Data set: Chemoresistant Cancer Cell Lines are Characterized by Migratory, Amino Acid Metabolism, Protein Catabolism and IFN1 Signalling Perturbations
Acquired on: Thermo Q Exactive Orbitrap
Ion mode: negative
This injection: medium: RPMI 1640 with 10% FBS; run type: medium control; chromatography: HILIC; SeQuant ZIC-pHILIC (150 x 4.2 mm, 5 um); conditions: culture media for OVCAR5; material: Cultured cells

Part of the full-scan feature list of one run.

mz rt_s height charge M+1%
165.0190 846 4.2e5 - -
741.4997 846 2.1e5 - -
299.7633 846 2.0e5 - -
528.4560 847 1.7e6 - -
530.4534 847 1.6e6 - -
532.4511 847 1.1e6 - -
526.4585 847 8.8e5 - -
430.5578 847 7.4e5 - -
434.5533 847 4.1e5 - -
145.0617 847 2.9e5 - -
328.6642 848 2.4e6 - -
227.9492 848 1.0e6 - -
677.4953 848 6.3e5 - -
144.9751 848 6.2e5 - -
428.5599 848 4.6e5 - -
170.0432 848 4.3e5 - -
338.6519 848 4.0e5 - -
370.1233 848 2.5e5 - -
209.9831 848 2.3e5 - -
524.4608 848 2.1e5 - -
336.6546 849 1.8e6 - -
312.1300 849 1.1e6 1 20
229.9467 849 8.3e5 - -
172.9575 849 3.1e5 - -
190.0354 849 2.9e5 - -
215.9488 849 2.5e5 - -
274.7155 849 2.1e5 - -
278.7108 850 5.1e5 - -
585.2031 850 4.4e5 - -
492.5935 850 3.5e5 - -
214.0332 850 2.8e5 - -
239.0770 850 2.1e5 - -
403.6607 850 1.9e6 - -
401.6629 850 1.9e6 - -
405.6586 850 1.1e6 - -
242.0515 850 8.7e5 - -
399.6652 850 7.5e5 - -
298.1138 850 6.1e5 - -
305.7629 850 5.5e5 - -
276.7133 850 4.8e5 - -
587.2010 850 4.4e5 - -
407.6563 850 3.4e5 - -
240.7536 850 3.3e5 - -
520.1449 850 2.4e5 - -
318.7236 851 1.0e6 - -
303.7651 851 9.7e5 - -
301.7669 851 6.5e5 - -
178.8150 851 5.4e5 - -
132.8814 851 4.9e5 - -
218.8278 851 4.4e5 - -
326.1088 851 2.5e5 - -
146.0456 852 1.6e6 - -
332.0955 852 4.6e5 - -
219.0450 852 4.6e5 - -
212.0539 852 3.8e5 - -
283.0904 852 3.5e5 - -
375.1139 852 3.4e5 - -
176.8171 852 3.1e5 - -
180.8124 852 2.6e5 - -
185.1056 852 1.9e5 - -
165.0402 853 2.0e6 - -
217.0476 853 1.5e6 - -
134.8828 853 9.0e5 - -
132.8779 853 8.7e5 - -
132.8845 853 7.6e5 - -
134.8511 853 7.2e5 - -
229.7906 853 6.5e5 - -
132.8539 853 6.4e5 - -
201.0380 853 4.8e5 - -
136.8803 853 3.3e5 - -
136.8481 853 2.6e5 - -
157.0504 853 2.5e5 - -
360.9956 853 2.3e5 - -
95.9800 854 2.3e5 - -
265.9143 855 1.9e6 - -
263.9173 856 1.8e6 - -
267.9124 856 1.2e6 - -
141.0166 856 6.0e5 - -
269.9098 856 5.7e5 - -
188.0093 856 4.6e5 - -
277.0327 856 4.3e5 - -
390.1433 856 3.8e5 - -
197.8075 858 1.6e6 - -
214.9939 858 8.3e5 - -
199.8050 858 7.8e5 - -
275.0535 858 4.1e5 - -
136.8431 858 3.5e5 - -
490.3055 858 3.2e5 - -
150.8865 859 2.3e5 - -
132.8503 860 7.5e5 - -
293.0098 860 4.3e5 - -
285.0953 860 3.9e5 - -
284.1362 860 3.3e5 - -
103.9987 860 2.5e5 - -
85.0293 860 5.4e5 - -
353.0894 860 2.8e5 - -
404.0608 860 2.7e5 - -
149.0452 861 1.7e6 - -
310.1267 861 1.7e6 - -
88.0402 861 6.9e5 - -
